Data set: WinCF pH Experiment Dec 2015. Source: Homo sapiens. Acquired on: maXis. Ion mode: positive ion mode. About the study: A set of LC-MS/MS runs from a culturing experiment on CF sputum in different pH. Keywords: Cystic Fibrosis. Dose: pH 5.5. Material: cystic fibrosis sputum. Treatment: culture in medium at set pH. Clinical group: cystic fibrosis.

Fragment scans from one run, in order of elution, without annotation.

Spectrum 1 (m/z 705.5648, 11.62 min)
(133.0873 12), (157.1249 13), (184.0732 100), (186.0831 12), (255.2349 12), (257.2269 12), (313.2694 13), (339.2846 37), (340.2883 16), (364.2567 17),
(563.5406 25), (607.3937 15), (643.5403 12), (702.5563 14), (702.6514 15), (703.5178 23), (703.5938 52), (705.5648 59)

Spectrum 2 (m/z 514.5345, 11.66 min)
(119.0902 15), (124.0898 12), (146.0203 13), (203.1042 12), (217.1178 13), (239.0946 14), (242.2469 22), (251.2075 16), (254.2460 19), (282.2768 24),
(295.1055 15), (310.3050 12), (440.3272 12), (489.3015 13), (511.5596 36), (512.4968 24), (512.5667 21), (514.5346 100)

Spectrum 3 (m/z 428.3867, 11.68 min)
(97.1002 8), (118.0881 8), (123.1176 9), (137.1306 8), (138.1030 15), (187.0760 7), (187.1439 8), (189.0141 10), (254.2860 9), (258.1937 10),
(311.2937 11), (317.6921 8), (324.3596 9), (327.1582 12), (338.3740 9), (350.1990 9), (426.4603 13), (428.3875 100)

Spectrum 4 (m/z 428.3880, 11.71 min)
(101.0593 7), (121.0989 8), (123.0867 9), (125.1307 6), (163.0985 7), (172.1702 8), (283.1643 7), (289.2141 7), (291.1817 8), (293.0605 6),
(309.3432 11), (324.3561 7), (325.2733 8), (351.1372 7), (352.3936 6), (382.6891 7), (384.2969 7), (428.3890 100)

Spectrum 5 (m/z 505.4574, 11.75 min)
(110.1034 50), (120.0880 55), (121.0659 50), (130.1021 51), (130.1588 62), (207.0412 53), (226.2496 50), (240.2701 52), (252.2696 84), (269.2658 49),
(307.1754 48), (361.3155 50), (419.3100 50), (477.5233 50), (490.5192 100), (503.2866 53), (503.4680 54), (505.4558 74)

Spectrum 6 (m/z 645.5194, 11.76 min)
(109.0796 28), (141.0927 27), (148.0886 32), (256.2390 30), (291.2253 23), (345.2166 23), (508.4776 23), (522.6731 23), (526.5204 23), (582.0231 23),
(583.5455 23), (585.4861 55), (587.5087 53), (588.5341 24), (589.5004 23), (643.5182 42), (643.5540 25), (645.5255 100)

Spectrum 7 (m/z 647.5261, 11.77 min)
(98.9877 19), (109.1046 19), (110.0681 22), (177.1617 22), (264.2670 42), (361.2931 20), (377.3450 20), (525.4662 25), (536.5717 20), (585.5075 50),
(586.4919 29), (586.5250 25), (587.5117 32), (588.5371 21), (644.6133 30), (645.4160 21), (645.5178 100), (645.5978 40)

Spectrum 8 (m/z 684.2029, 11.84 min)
(149.0473 32), (221.0853 31), (223.0647 26), (225.0368 36), (239.0938 36), (295.0975 33), (299.0552 36), (342.0216 31), (355.0682 53), (356.0727 38),
(359.0289 55), (359.0704 26), (360.0274 29), (361.0253 43), (429.0885 100), (430.0856 32), (615.4951 44), (682.5817 32)

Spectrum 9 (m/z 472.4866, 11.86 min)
(123.0425 9), (135.0019 7), (167.1393 8), (172.1100 10), (179.1037 9), (199.1153 8), (215.1102 7), (224.2374 8), (250.0998 7), (283.1640 7),
(293.2032 7), (366.3853 8), (369.2294 8), (427.0924 8), (457.4347 7), (470.3098 7), (470.4554 7), (472.4889 100)

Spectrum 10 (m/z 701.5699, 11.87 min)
(164.0084 13), (166.0950 19), (184.0731 100), (237.2356 13), (279.2714 28), (305.1754 13), (313.2720 18), (339.2896 36), (364.2599 24), (365.2637 15),
(389.3322 16), (563.5441 14), (641.6127 13), (643.5602 19), (644.5036 19), (645.5335 18), (699.5851 18), (701.5631 53)

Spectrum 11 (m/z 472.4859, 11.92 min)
(123.0798 12), (126.0639 9), (137.1257 11), (156.0523 12), (187.0891 12), (206.1781 12), (231.1058 17), (251.1223 9), (293.1688 9), (296.1819 9),
(333.2732 10), (386.2821 9), (390.3875 13), (414.2004 12), (439.3430 10), (468.5724 10), (470.3125 9), (472.4867 100)

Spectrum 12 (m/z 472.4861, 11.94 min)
(112.1127 13), (118.0879 11), (119.0858 14), (123.1239 12), (133.0846 14), (135.0017 12), (144.1001 11), (148.9849 12), (152.0627 12), (217.0766 13),
(248.1667 12), (287.1583 12), (363.2297 12), (368.4425 17), (415.1152 14), (428.2800 13), (456.3761 12), (472.4887 100)

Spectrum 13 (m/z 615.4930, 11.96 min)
(95.0869 38), (98.1033 37), (123.1215 33), (127.1439 33), (162.0687 32), (163.1105 33), (283.1195 32), (306.2867 35), (308.2834 33), (311.2955 80),
(374.3068 33), (557.4473 77), (557.4946 87), (559.5077 100), (612.5459 36), (612.6927 41), (613.6428 34), (615.4954 96)

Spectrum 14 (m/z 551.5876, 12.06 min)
(107.0475 33), (108.0522 22), (183.2104 16), (254.2778 22), (255.2872 26), (256.2611 15), (257.2198 15), (264.2655 58), (268.2983 17), (270.3128 19),
(281.3069 16), (284.2950 28), (492.5476 100), (493.5537 34), (494.6010 15), (534.5584 44), (549.5770 33), (551.5921 40)

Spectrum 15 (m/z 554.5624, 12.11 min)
(250.2472 12), (252.2639 16), (254.2864 19), (264.2613 25), (265.2714 21), (270.3175 12), (283.3270 13), (297.2318 13), (298.3103 12), (464.5190 15),
(492.5473 41), (493.5533 15), (494.5669 13), (495.5697 16), (534.5555 51), (538.4661 12), (552.5983 22), (554.5630 100)

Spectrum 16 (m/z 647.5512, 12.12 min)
(109.1025 11), (116.0812 12), (118.0902 11), (196.0723 10), (197.1566 10), (264.2703 17), (282.3082 11), (405.3239 11), (527.5187 16), (555.4341 12),
(585.4755 25), (585.5121 15), (587.5284 18), (588.5414 23), (630.6149 16), (644.6091 12), (645.5148 100), (647.5527 96)

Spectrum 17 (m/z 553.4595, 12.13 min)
(251.1761 15), (252.2642 19), (256.2584 16), (258.2700 17), (264.2676 20), (265.2643 19), (270.2780 24), (270.3094 23), (282.2781 16), (282.3178 23),
(492.5512 51), (493.5556 82), (494.5617 44), (534.5611 42), (550.5906 29), (550.6202 16), (551.5941 32), (553.4588 100)

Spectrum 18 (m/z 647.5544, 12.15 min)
(222.2032 14), (264.1982 14), (264.2651 28), (284.2960 14), (294.2903 14), (340.3552 15), (368.3174 17), (369.3596 15), (534.9522 15), (585.4963 27),
(586.4892 26), (586.5307 19), (587.5273 36), (644.5034 18), (644.5963 14), (645.5132 100), (645.6069 26), (647.5522 88)

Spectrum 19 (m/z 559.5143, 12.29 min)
(237.1144 23), (237.1954 15), (278.2841 15), (281.2958 45), (282.2840 15), (299.3035 18), (307.3039 22), (308.2906 40), (325.3280 16), (450.2895 19),
(467.4283 15), (497.3543 20), (501.4502 18), (541.5459 15), (556.4598 15), (556.5880 27), (557.3907 17), (559.5177 100)

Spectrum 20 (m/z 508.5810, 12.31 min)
(185.8408 2), (226.2506 4), (240.2648 2), (254.2821 15), (255.2854 2), (272.2983 3), (282.3131 5), (286.3109 3), (287.1756 2), (428.2725 2),
(464.5181 27), (465.5196 8), (492.5117 4), (493.5550 2), (505.5073 3), (506.5553 7), (506.6194 2), (508.5816 100)

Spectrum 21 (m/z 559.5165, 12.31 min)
(124.0855 10), (141.0881 8), (152.0777 9), (211.2356 8), (226.9516 8), (264.1270 8), (281.2943 8), (282.2752 15), (299.3091 21), (308.2930 22),
(374.0621 10), (417.0705 9), (499.4461 8), (515.1971 8), (556.5763 9), (557.4637 14), (557.5860 15), (559.5149 100)

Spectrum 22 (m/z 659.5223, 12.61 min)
(98.1233 16), (121.1075 15), (124.0879 14), (151.1206 17), (163.1490 16), (177.1165 20), (194.1591 14), (269.0896 16), (291.3034 16), (314.3416 20),
(514.4885 14), (538.6047 14), (588.5363 15), (599.4935 26), (656.6250 20), (657.5093 21), (657.5797 20), (659.5240 100)

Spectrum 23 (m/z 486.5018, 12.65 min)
(122.0368 14), (123.1196 13), (155.0310 12), (165.0870 14), (173.1312 14), (216.9743 12), (282.3148 13), (286.3137 13), (296.2917 12), (309.2554 14),
(330.2393 13), (331.1828 15), (359.1950 14), (377.2713 12), (423.3660 13), (466.5268 17), (477.9528 19), (486.5027 100)

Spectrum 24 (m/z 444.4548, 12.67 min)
(121.1030 17), (123.0423 11), (173.0787 12), (195.0019 12), (205.0920 13), (213.9482 11), (227.0171 14), (238.1424 11), (272.9609 11), (278.1317 11),
(346.1477 13), (377.2709 10), (384.3076 13), (389.2963 11), (405.1994 10), (413.1046 13), (441.3285 11), (444.4539 100)

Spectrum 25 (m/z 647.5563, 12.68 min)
(125.0882 7), (154.0965 8), (205.0861 9), (264.2663 18), (268.2680 9), (301.2045 6), (307.1504 6), (324.2014 7), (357.2303 7), (367.1687 7),
(494.5576 7), (525.5118 7), (585.4984 11), (586.4843 8), (587.5340 40), (588.5420 17), (645.5135 57), (647.5571 100)

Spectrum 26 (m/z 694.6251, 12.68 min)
(130.1599 11), (132.1025 13), (164.0030 10), (204.1080 11), (209.1111 11), (233.1135 10), (237.2504 11), (245.1101 12), (283.1132 12), (286.3064 11),
(299.0624 11), (301.1355 10), (394.3011 13), (550.5153 16), (551.5186 13), (655.0165 11), (691.7828 18), (694.6254 100)

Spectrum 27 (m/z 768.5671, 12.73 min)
(120.9649 9), (146.9816 8), (164.0071 53), (184.0728 100), (184.1181 6), (209.2296 7), (337.2741 8), (494.5628 10), (495.5735 14), (496.5667 7),
(563.5222 9), (585.5261 6), (605.5555 7), (627.5391 12), (707.4897 9), (709.5158 23), (725.5214 12), (768.5676 21)

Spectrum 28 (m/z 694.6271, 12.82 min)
(120.9848 9), (121.1029 10), (165.1634 9), (185.0688 8), (265.2551 8), (270.2481 14), (282.3044 8), (286.3098 8), (305.3103 8), (339.2892 13),
(392.3300 9), (428.3250 9), (469.4719 8), (473.0413 12), (550.5215 9), (653.4711 8), (692.4688 8), (694.6254 100)

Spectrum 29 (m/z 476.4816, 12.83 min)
(112.1148 16), (123.0378 13), (124.0852 15), (135.0016 13), (149.1353 16), (177.0951 17), (179.0794 14), (191.1815 13), (198.2191 22), (218.9344 16),
(223.8740 12), (224.1983 15), (288.1494 13), (292.2231 13), (337.2805 13), (345.2420 13), (449.4829 36), (476.4837 100)

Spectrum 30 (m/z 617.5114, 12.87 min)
(110.0700 14), (125.0837 14), (201.0835 11), (265.2652 13), (282.2712 11), (291.2293 15), (306.2755 20), (309.3181 19), (310.2908 10), (324.2945 11),
(353.3498 23), (428.1895 11), (495.4545 14), (557.4829 19), (559.5101 21), (596.5427 12), (615.5362 17), (617.5100 100)
